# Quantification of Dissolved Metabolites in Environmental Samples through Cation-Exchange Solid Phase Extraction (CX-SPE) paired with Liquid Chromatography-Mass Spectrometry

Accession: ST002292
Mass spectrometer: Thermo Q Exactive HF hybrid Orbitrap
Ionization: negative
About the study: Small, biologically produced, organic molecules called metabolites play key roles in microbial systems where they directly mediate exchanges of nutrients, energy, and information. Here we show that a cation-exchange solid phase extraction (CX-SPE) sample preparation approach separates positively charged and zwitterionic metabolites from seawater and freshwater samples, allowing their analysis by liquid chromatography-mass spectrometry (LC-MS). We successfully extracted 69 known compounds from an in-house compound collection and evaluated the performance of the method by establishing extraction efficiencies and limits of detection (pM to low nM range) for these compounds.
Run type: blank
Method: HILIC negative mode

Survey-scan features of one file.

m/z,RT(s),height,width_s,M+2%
98.035,663,7.0e4,5,-
200.058,663,6.4e4,16,-
115.029,663,5.8e4,15,-
117.020,663,5.2e4,9,-
132.020,663,4.5e4,22,-
143.034,664,1.7e5,17,-
114.935,664,1.2e5,11,-
202.997,664,7.4e4,17,-
99.044,664,7.0e4,19,-
211.036,664,6.5e4,11,-
61.027,664,6.1e4,9,-
176.083,664,5.2e4,8,-
192.495,664,4.6e4,9,-
61.002,665,1.3e5,10,-
219.005,665,7.5e4,14,-
127.039,665,4.8e4,11,-
156.996,666,5.7e4,18,-
155.988,666,5.5e4,18,-
404.973,667,6.0e4,15,-
224.986,667,4.7e4,15,-
61.004,667,4.6e4,23,-
201.982,668,8.9e4,13,-
190.487,668,6.3e4,14,-
310.903,669,1.1e5,63,-
296.536,669,4.9e4,16,-
441.044,670,5.0e4,17,-
200.986,671,3.5e5,17,-
66.009,673,2.4e5,9,-
69.008,673,9.0e4,6,-
119.061,673,7.6e4,47,-
193.014,673,6.9e4,14,-
135.030,673,5.4e4,12,-
120.056,675,3.7e5,17,-
184.028,675,5.7e4,21,-
199.007,676,3.4e5,14,-
114.004,676,3.3e5,11,-
184.991,676,6.0e4,11,-
94.963,676,5.3e4,25,-
242.105,676,4.8e4,42,-
184.020,677,1.0e5,10,-
